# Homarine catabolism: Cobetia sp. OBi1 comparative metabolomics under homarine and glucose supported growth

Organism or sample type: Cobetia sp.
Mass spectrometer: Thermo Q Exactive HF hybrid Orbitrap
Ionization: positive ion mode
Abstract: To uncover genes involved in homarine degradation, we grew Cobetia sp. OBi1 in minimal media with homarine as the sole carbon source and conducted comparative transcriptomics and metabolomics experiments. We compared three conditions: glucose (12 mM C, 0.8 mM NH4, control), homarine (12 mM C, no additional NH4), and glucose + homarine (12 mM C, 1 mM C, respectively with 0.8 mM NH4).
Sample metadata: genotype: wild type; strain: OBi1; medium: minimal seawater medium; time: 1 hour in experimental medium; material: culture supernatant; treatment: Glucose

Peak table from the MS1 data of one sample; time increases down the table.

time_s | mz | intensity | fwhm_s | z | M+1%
844 | 593.004 | 4.0e4 | 9 | - | -
844 | 430.898 | 2.4e4 | 13 | - | -
844 | 340.349 | 1.9e4 | 92 | - | -
845 | 71.061 | 1.6e5 | 17 | - | -
845 | 450.889 | 1.1e5 | 12 | - | -
845 | 244.024 | 6.5e4 | 36 | - | -
845 | 455.844 | 5.5e4 | 14 | - | -
845 | 230.995 | 4.5e4 | 10 | - | -
845 | 478.010 | 4.4e4 | 10 | - | -
845 | 680.876 | 3.3e4 | 10 | - | -
845 | 597.960 | 3.0e4 | 11 | - | -
845 | 596.898 | 2.9e4 | 10 | - | -
845 | 159.031 | 2.7e4 | 91 | - | -
845 | 220.916 | 2.7e4 | 28 | - | -
845 | 707.998 | 2.6e4 | 8 | - | -
845 | 235.951 | 2.5e4 | 19 | - | -
845 | 685.832 | 2.3e4 | 12 | - | -
845 | 301.049 | 2.2e4 | 13 | - | -
845 | 602.915 | 1.8e4 | 11 | - | -
846 | 260.002 | 9.5e4 | 37 | - | -
846 | 218.975 | 6.9e4 | 35 | - | -
846 | 367.972 | 3.7e4 | 12 | - | -
846 | 465.927 | 3.4e4 | 13 | - | -
846 | 482.966 | 3.3e4 | 12 | - | -
846 | 333.969 | 2.8e4 | 15 | - | -
846 | 470.882 | 2.7e4 | 10 | - | -
846 | 582.910 | 2.1e4 | 11 | - | -
846 | 164.137 | 1.8e4 | 46 | - | -
847 | 105.045 | 4.3e4 | 12 | - | -
847 | 363.016 | 4.2e4 | 10 | - | -
847 | 712.954 | 3.1e4 | 10 | - | -
847 | 460.799 | 1.9e4 | 14 | - | -
847 | 352.921 | 1.8e4 | 9 | - | -
848 | 252.977 | 7.2e4 | 15 | - | -
848 | 95.050 | 6.5e4 | 27 | - | -
848 | 186.055 | 3.7e4 | 15 | - | -
848 | 366.910 | 3.5e4 | 16 | - | -
848 | 467.915 | 2.8e4 | 12 | - | -
848 | 276.965 | 2.3e4 | 19 | - | -
848 | 472.872 | 2.2e4 | 12 | - | -
849 | 292.942 | 4.4e4 | 21 | - | -
849 | 217.077 | 3.5e4 | 16 | - | -
849 | 293.098 | 2.3e4 | 15 | - | -
850 | 257.933 | 3.7e4 | 18 | - | -
850 | 448.909 | 3.7e4 | 17 | - | -
850 | 372.927 | 2.1e4 | 14 | - | -
851 | 219.048 | 2.8e4 | 44 | - | -
851 | 453.865 | 2.7e4 | 9 | - | -
851 | 195.088 | 2.0e4 | 17 | - | -
851 | 306.004 | 1.9e4 | 17 | - | -
852 | 262.888 | 1.1e5 | 12 | - | -
852 | 446.930 | 4.1e4 | 8 | - | -
852 | 310.960 | 3.7e4 | 11 | - | -
852 | 297.898 | 2.6e4 | 9 | - | -
852 | 216.095 | 2.6e4 | 63 | - | -
852 | 278.862 | 2.5e4 | 12 | - | -
852 | 382.838 | 2.4e4 | 11 | - | -
852 | 236.986 | 2.2e4 | 32 | - | -
852 | 142.004 | 1.8e4 | 68 | - | -
853 | 75.101 | 1.1e5 | 27 | - | -
853 | 183.965 | 4.6e4 | 15 | - | -
853 | 352.260 | 3.7e4 | 38 | - | -
853 | 348.962 | 3.1e4 | 13 | - | -
853 | 240.906 | 2.7e4 | 6 | - | -
853 | 158.913 | 2.6e4 | 37 | - | -
853 | 338.925 | 2.3e4 | 10 | - | -
853 | 372.962 | 2.0e4 | 14 | - | -
854 | 451.885 | 4.0e4 | 8 | - | -
854 | 310.311 | 1.8e4 | 7 | - | -
855 | 119.040 | 1.3e5 | 15 | - | -
855 | 240.957 | 3.8e4 | 17 | - | -
855 | 105.045 | 3.7e4 | 6 | - | -
855 | 449.906 | 2.5e4 | 17 | - | -
855 | 353.918 | 2.3e4 | 12 | - | -
855 | 354.052 | 2.1e4 | 41 | - | -
855 | 224.979 | 4.9e4 | 12 | - | -
855 | 358.873 | 2.5e4 | 11 | - | -
855 | 239.923 | 2.3e4 | 12 | - | -
855 | 223.946 | 2.3e4 | 10 | - | -
855 | 454.861 | 2.1e4 | 11 | - | -
855 | 166.050 | 1.9e4 | 164 | - | -
856 | 164.921 | 8.2e4 | 21 | - | -
856 | 241.004 | 2.1e4 | 140 | - | -
857 | 444.951 | 2.1e4 | 14 | - | -
859 | 71.061 | 1.5e5 | 42 | - | -
864 | 105.045 | 3.6e4 | 27 | - | -
867 | 102.067 | 1.5e5 | 4 | - | -
867 | 106.087 | 1.5e5 | 122 | - | -
867 | 112.087 | 1.4e5 | 6 | - | -
867 | 87.092 | 1.4e5 | 6 | - | -
867 | 140.082 | 1.1e5 | 5 | - | -
867 | 89.035 | 9.1e4 | 6 | - | -
867 | 115.965 | 8.7e4 | 4 | - | -
867 | 117.066 | 7.4e4 | 7 | - | -
867 | 114.067 | 7.4e4 | 5 | - | -
867 | 284.164 | 7.3e4 | 44 | - | -
867 | 89.072 | 6.8e4 | 6 | - | -
867 | 100.051 | 6.6e4 | 4 | - | -
867 | 323.057 | 6.2e4 | 8 | - | -
867 | 156.077 | 6.0e4 | 7 | - | -
867 | 131.082 | 5.9e4 | 5 | - | -
867 | 103.087 | 5.8e4 | 5 | - | -
867 | 128.082 | 5.7e4 | 4 | - | -
867 | 126.103 | 5.5e4 | 6 | - | -
867 | 129.103 | 4.8e4 | 15 | - | -
867 | 101.108 | 4.8e4 | 31 | - | -
867 | 85.040 | 4.0e4 | 8 | - | -
867 | 154.098 | 3.8e4 | 7 | - | -
867 | 151.098 | 3.7e4 | 8 | - | -
867 | 130.062 | 3.6e4 | 12 | - | -
867 | 163.098 | 3.5e4 | 9 | - | -
867 | 150.103 | 3.5e4 | 8 | - | -
867 | 198.017 | 3.4e4 | 7 | - | -
867 | 167.093 | 3.3e4 | 5 | - | -
867 | 139.087 | 2.7e4 | 84 | - | -
867 | 99.092 | 2.6e4 | 7 | - | -
867 | 230.085 | 2.6e4 | 17 | - | -
867 | 153.077 | 2.5e4 | 9 | - | -
867 | 300.159 | 2.5e4 | 26 | - | -
867 | 90.056 | 2.3e4 | 65 | - | -
867 | 113.046 | 2.3e4 | 20 | - | -
867 | 114.055 | 2.1e4 | 27 | - | -
867 | 144.102 | 2.1e4 | 224 | - | -
867 | 129.077 | 2.0e4 | 11 | - | -
867 | 177.114 | 2.0e4 | 16 | - | -
867 | 183.161 | 1.9e4 | 39 | - | -
867 | 152.071 | 1.8e4 | 8 | - | -
868 | 241.111 | 2.8e4 | 6 | - | -
868 | 261.121 | 1.8e4 | 29 | - | -
869 | 277.062 | 3.6e4 | 46 | - | -
869 | 302.115 | 1.8e4 | 62 | - | -
870 | 97.065 | 2.0e4 | 164 | - | -
871 | 102.092 | 9.5e4 | 8 | - | -
872 | 64.017 | 1.1e5 | 74 | - | -
872 | 84.058 | 2.0e4 | 64 | - | -
873 | 86.061 | 1.3e5 | 77 | - | -
874 | 230.140 | 1.8e4 | 54 | - | -
876 | 112.062 | 1.1e5 | 12 | - | -
876 | 85.052 | 2.1e4 | 30 | - | -
876 | 126.078 | 2.0e4 | 48 | - | -
878 | 536.166 | 1.9e4 | 40 | - | -
880 | 102.092 | 1.1e5 | 46 | - | -
880 | 102.056 | 5.7e4 | 79 | - | -
880 | 119.082 | 4.4e4 | 84 | - | -
880 | 193.159 | 1.8e4 | 38 | - | -
881 | 355.369 | 1.8e4 | 109 | - | -
882 | 143.049 | 2.1e4 | 34 | - | -
883 | 75.101 | 1.5e5 | 46 | - | -
883 | 216.096 | 3.1e4 | 52 | - | -
885 | 379.902 | 2.0e4 | 42 | - | -
886 | 74.061 | 1.0e5 | 43 | - | -
887 | 120.024 | 9.7e4 | 86 | - | -
887 | 396.917 | 4.0e4 | 74 | - | -
888 | 119.069 | 9.8e4 | 57 | - | -
888 | 217.089 | 3.2e4 | 92 | - | -
890 | 186.186 | 2.3e4 | 42 | - | -
891 | 151.087 | 1.8e4 | 29 | - | -
892 | 181.998 | 1.9e4 | 63 | - | -
892 | 429.017 | 1.8e4 | 21 | - | -
893 | 244.933 | 2.4e4 | 35 | - | -
893 | 143.049 | 1.9e4 | 16 | - | -
896 | 101.080 | 1.8e4 | 66 | - | -
899 | 118.087 | 1.6e5 | 17 | 1 | 8
899 | 71.061 | 1.4e5 | 13 | - | -
901 | 60.067 | 4.7e4 | 556 | - | -
904 | 71.061 | 1.3e5 | 15 | - | -
905 | 100.113 | 1.0e5 | 6 | 1 | 14
905 | 106.053 | 2.5e4 | 184 | - | -
906 | 115.095 | 2.2e4 | 88 | - | -
906 | 474.894 | 1.8e4 | 99 | - | -
911 | 286.249 | 3.1e4 | 268 | - | -
912 | 74.061 | 1.0e5 | 7 | - | -
912 | 104.108 | 3.4e4 | 50 | - | -
914 | 86.061 | 1.0e5 | 8 | - | -
914 | 165.991 | 4.2e4 | 91 | - | -
919 | 77.039 | 2.2e4 | 146 | - | -
919 | 169.123 | 2.1e4 | 16 | - | -
920 | 82.015 | 3.9e4 | 123 | - | -
920 | 322.911 | 2.5e4 | 100 | - | -
921 | 230.140 | 1.9e4 | 17 | - | -
922 | 71.061 | 1.4e5 | 13 | - | -
922 | 74.061 | 1.0e5 | 18 | - | -
922 | 86.061 | 1.0e5 | 6 | - | -
922 | 211.170 | 2.1e4 | 87 | - | -
925 | 284.197 | 2.0e4 | 8 | - | -
925 | 164.137 | 1.8e4 | 80 | - | -
926 | 143.082 | 1.6e5 | 4 | - | -
926 | 180.110 | 1.5e5 | 4 | - | -
926 | 117.114 | 1.4e5 | 4 | - | -
926 | 196.108 | 1.2e5 | 6 | - | -
926 | 102.014 | 6.8e4 | 103 | - | -
926 | 102.067 | 6.2e4 | 5 | - | -
926 | 103.087 | 4.5e4 | 4 | - | -
926 | 117.066 | 4.2e4 | 5 | - | -
926 | 117.960 | 2.9e4 | 5 | - | -
926 | 100.025 | 2.8e4 | 34 | - | -
926 | 128.082 | 2.8e4 | 6 | - | -
926 | 167.093 | 2.6e4 | 8 | - | -
926 | 130.098 | 2.5e4 | 11 | - | -
926 | 151.098 | 2.4e4 | 13 | - | -
926 | 85.040 | 2.3e4 | 35 | - | -
926 | 154.098 | 1.9e4 | 9 | - | -
926 | 153.077 | 1.8e4 | 107 | - | -
927 | 86.061 | 1.0e5 | 67 | - | -
939 | 95.025 | 8.8e4 | 56 | - | -
940 | 71.061 | 1.2e5 | 12 | - | -
941 | 76.076 | 3.0e4 | 28 | - | -
943 | 84.058 | 3.3e4 | 163 | - | -
944 | 313.997 | 3.4e4 | 87 | - | -
945 | 122.082 | 1.0e5 | 28 | - | -
945 | 400.888 | 4.0e4 | 168 | - | -
948 | 75.101 | 1.1e5 | 32 | - | -
951 | 101.072 | 1.1e5 | 6 | - | -
951 | 98.985 | 2.0e4 | 73 | - | -
952 | 71.061 | 1.2e5 | 15 | - | -
953 | 255.102 | 1.8e4 | 23 | - | -
957 | 101.072 | 1.6e5 | 17 | - | -
957 | 196.109 | 1.5e5 | 4 | - | -
957 | 117.114 | 1.1e5 | 4 | - | -
957 | 112.087 | 1.0e5 | 17 | - | -
957 | 158.986 | 9.7e4 | 4 | - | -
957 | 180.110 | 9.1e4 | 4 | - | -
957 | 100.051 | 4.4e4 | 4 | - | -
957 | 198.017 | 3.9e4 | 8 | - | -
957 | 131.082 | 2.8e4 | 6 | - | -
957 | 154.098 | 2.6e4 | 7 | - | -
957 | 145.097 | 2.6e4 | 253 | - | -
957 | 282.031 | 1.9e4 | 77 | - | -
957 | 175.098 | 1.9e4 | 13 | - | -
957 | 130.098 | 1.8e4 | 36 | - | -
960 | 82.053 | 1.8e4 | 67 | - | -
961 | 71.061 | 1.2e5 | 10 | - | -
964 | 105.043 | 6.4e4 | 196 | - | -
964 | 175.054 | 1.8e4 | 52 | - | -
966 | 75.056 | 1.1e5 | 90 | - | -
966 | 143.082 | 5.4e4 | 5 | - | -
966 | 141.074 | 5.4e4 | 7 | - | -
966 | 135.077 | 2.3e4 | 37 | - | -
969 | 230.140 | 1.8e4 | 10 | - | -
971 | 268.993 | 1.9e4 | 48 | - | -
976 | 122.082 | 9.9e4 | 49 | - | -
979 | 95.025 | 9.1e4 | 162 | - | -
980 | 70.066 | 1.2e5 | 16 | - | -
980 | 75.101 | 1.2e5 | 13 | - | -
980 | 80.050 | 1.1e5 | 71 | - | -
980 | 113.046 | 2.4e4 | 20 | - | -
980 | 126.078 | 2.3e4 | 16 | - | -
980 | 144.081 | 2.2e4 | 12 | - | -
980 | 61.068 | 2.2e4 | 47 | - | -
981 | 71.061 | 1.3e5 | 63 | - | -
981 | 96.056 | 7.6e4 | 16 | - | -
981 | 120.056 | 4.2e4 | 14 | - | -
981 | 107.061 | 3.3e4 | 14 | - | -
981 | 85.052 | 3.0e4 | 12 | - | -
981 | 137.057 | 2.6e4 | 5 | - | -
981 | 70.041 | 2.3e4 | 21 | - | -
981 | 108.045 | 1.8e4 | 17 | - | -
982 | 101.072 | 1.1e5 | 11 | - | -
982 | 86.097 | 2.8e4 | 11 | - | -
982 | 136.076 | 1.9e4 | 35 | - | -
983 | 536.166 | 2.0e4 | 19 | - | -
983 | 106.066 | 1.9e4 | 23 | - | -
984 | 112.062 | 1.1e5 | 18 | - | -
984 | 370.983 | 4.8e4 | 172 | - | -
986 | 71.050 | 2.3e4 | 40 | - | -
990 | 335.945 | 2.4e4 | 269 | - | -
992 | 86.061 | 1.0e5 | 26 | - | -
995 | 140.986 | 1.8e4 | 30 | - | -
996 | 152.092 | 2.8e4 | 39 | - | -
997 | 133.097 | 4.6e4 | 36 | - | -
1002 | 84.064 | 1.3e5 | 4 | - | -
1003 | 116.090 | 1.8e4 | 53 | - | -
1005 | 84.064 | 1.4e5 | 10 | - | -
1006 | 74.061 | 1.2e5 | 106 | - | -
1007 | 183.161 | 2.0e4 | 145 | - | -
1014 | 84.064 | 1.5e5 | 13 | - | -
1014 | 222.951 | 3.6e4 | 48 | - | -
1015 | 308.948 | 2.3e4 | 67 | - | -
1016 | 105.045 | 3.6e4 | 135 | - | -
1017 | 82.053 | 1.8e4 | 61 | - | -
1019 | 359.922 | 1.8e4 | 27 | - | -
1023 | 122.082 | 9.4e4 | 20 | - | -
1024 | 224.909 | 1.8e4 | 94 | - | -
1024 | 183.010 | 3.3e4 | 136 | - | -
1024 | 210.029 | 2.8e4 | 81 | - | -
1026 | 196.013 | 2.4e4 | 82 | - | -
1026 | 334.962 | 2.1e4 | 180 | - | -
1027 | 186.953 | 1.1e5 | 243 | - | -
1029 | 164.137 | 2.1e4 | 152 | - | -
1031 | 216.980 | 4.2e4 | 244 | - | -
1031 | 268.993 | 2.5e4 | 63 | - | -
1031 | 224.946 | 1.9e4 | 32 | - | -
1031 | 271.943 | 1.8e4 | 46 | - | -
1032 | 100.113 | 1.2e5 | 7 | - | -
1032 | 194.998 | 8.6e4 | 266 | - | -
1032 | 164.971 | 8.3e4 | 281 | - | -
1032 | 208.935 | 8.2e4 | 238 | - | -
1032 | 200.969 | 7.8e4 | 275 | - | -
1032 | 141.984 | 7.5e4 | 273 | - | -
1032 | 169.002 | 5.2e4 | 184 | - | -
1032 | 181.998 | 3.9e4 | 234 | - | -
1032 | 210.930 | 3.5e4 | 176 | - | -
1032 | 211.011 | 1.8e4 | 44 | - | -
1035 | 84.064 | 1.3e5 | 13 | - | -
1035 | 325.998 | 2.1e4 | 65 | - | -
1035 | 148.087 | 2.0e4 | 139 | - | -
1037 | 100.113 | 1.1e5 | 114 | - | -
1038 | 180.982 | 7.9e4 | 271 | - | -
1039 | 209.013 | 1.0e5 | 277 | - | -
1039 | 181.015 | 7.6e4 | 224 | - | -
1040 | 202.964 | 3.3e4 | 162 | - | -
1041 | 115.051 | 1.8e4 | 40 | - | -
1041 | 124.004 | 1.8e4 | 96 | - | -
1042 | 84.064 | 1.5e5 | 22 | - | -
1042 | 101.072 | 1.2e5 | 60 | - | -
1043 | 183.018 | 2.5e4 | 211 | - | -
1043 | 275.979 | 2.2e4 | 166 | - | -
1046 | 74.061 | 1.1e5 | 6 | - | -
1046 | 128.071 | 1.8e4 | 275 | - | -
1049 | 71.061 | 1.1e5 | 12 | - | -
1051 | 196.109 | 1.1e5 | 7 | - | -
1053 | 75.101 | 1.2e5 | 248 | - | -
1053 | 96.056 | 9.3e4 | 18 | - | -
1053 | 69.046 | 7.2e4 | 24 | - | -
1053 | 120.056 | 4.2e4 | 15 | - | -
1053 | 85.052 | 3.8e4 | 7 | - | -
1053 | 97.052 | 2.5e4 | 30 | - | -
1053 | 113.046 | 2.2e4 | 15 | - | -
1053 | 70.041 | 2.1e4 | 26 | - | -
1054 | 437.900 | 1.8e4 | 38 | - | -
1057 | 71.061 | 1.2e5 | 7 | - | -
1057 | 241.155 | 1.8e4 | 65 | - | -
1061 | 71.061 | 1.2e5 | 9 | - | -
1062 | 136.950 | 4.1e4 | 102 | - | -
1062 | 170.118 | 2.0e4 | 84 | - | -
1062 | 224.946 | 1.9e4 | 8 | - | -
1063 | 536.166 | 2.0e4 | 80 | - | -
1064 | 74.061 | 1.3e5 | 50 | - | -
1064 | 143.155 | 1.8e4 | 145 | - | -
1065 | 180.109 | 1.9e4 | 79 | - | -
1065 | 84.064 | 1.4e5 | 15 | - | -
1067 | 130.098 | 2.4e4 | 62 | - | -
1067 | 153.077 | 1.8e4 | 28 | - | -
1067 | 118.087 | 1.6e5 | 179 | - | -
1068 | 71.061 | 1.1e5 | 5 | - | -
1068 | 164.128 | 2.8e4 | 43 | - | -
1068 | 288.290 | 1.9e4 | 47 | - | -
1069 | 375.117 | 1.9e4 | 62 | - | -
1070 | 122.548 | 3.5e4 | 26 | - | -
1072 | 292.971 | 2.0e4 | 131 | - | -
1074 | 125.038 | 1.1e5 | 324 | - | -
1075 | 284.971 | 2.3e4 | 36 | - | -
1078 | 220.920 | 1.8e4 | 19 | - | -
1081 | 84.064 | 1.5e5 | 8 | - | -
1081 | 274.994 | 6.4e4 | 245 | - | -
1083 | 306.953 | 3.5e4 | 192 | - | -
1084 | 165.071 | 2.9e4 | 149 | - | -
1085 | 179.011 | 3.2e4 | 107 | - | -
1086 | 302.103 | 1.9e4 | 61 | - | -
1087 | 84.064 | 1.5e5 | 41 | - | -
1087 | 165.068 | 8.9e4 | 242 | - | -
1090 | 71.061 | 1.2e5 | 25 | - | -
1093 | 62.983 | 1.6e5 | 72 | - | -
1094 | 538.841 | 1.8e4 | 10 | - | -
1095 | 188.948 | 4.3e4 | 242 | - | -
1095 | 308.948 | 1.9e4 | 17 | - | -
1096 | 453.879 | 1.8e4 | 8 | - | -
1102 | 96.056 | 7.7e4 | 14 | - | -
1102 | 120.056 | 5.0e4 | 14 | - | -
1102 | 85.052 | 4.9e4 | 10 | - | -
1102 | 86.097 | 3.0e4 | 13 | - | -
1103 | 97.052 | 2.8e4 | 17 | - | -
1103 | 70.041 | 2.1e4 | 29 | - | -
1103 | 106.066 | 1.9e4 | 19 | - | -
1103 | 151.087 | 1.8e4 | 276 | - | -
1104 | 290.975 | 3.9e4 | 183 | - | -
1104 | 305.919 | 2.9e4 | 127 | - | -
1104 | 175.054 | 1.9e4 | 198 | - | -
1105 | 224.909 | 1.8e4 | 133 | - | -
1106 | 178.123 | 2.1e4 | 79 | - | -
1107 | 437.926 | 2.5e4 | 42 | - | -
1107 | 84.081 | 2.0e4 | 111 | - | -
1108 | 101.072 | 1.3e5 | 69 | - | -
1109 | 100.088 | 1.4e5 | 105 | - | -
1109 | 208.021 | 2.9e4 | 23 | - | -
1109 | 170.998 | 2.1e4 | 43 | - | -
1109 | 97.065 | 2.0e4 | 41 | - | -
1110 | 230.917 | 4.9e4 | 220 | - | -
1110 | 249.962 | 3.2e4 | 191 | - | -
1110 | 520.857 | 2.0e4 | 80 | - | -
1110 | 371.891 | 1.9e4 | 43 | - | -
1111 | 334.090 | 1.9e4 | 186 | - | -
1113 | 75.056 | 1.1e5 | 113 | - | -
1113 | 376.141 | 1.9e4 | 10 | - | -
1113 | 219.048 | 1.8e4 | 148 | - | -
1114 | 159.031 | 1.8e4 | 10 | - | -
1115 | 139.087 | 1.9e4 | 264 | - | -
1115 | 195.123 | 1.8e4 | 113 | - | -
1117 | 375.902 | 2.2e4 | 23 | - | -
1117 | 136.076 | 2.0e4 | 94 | - | -
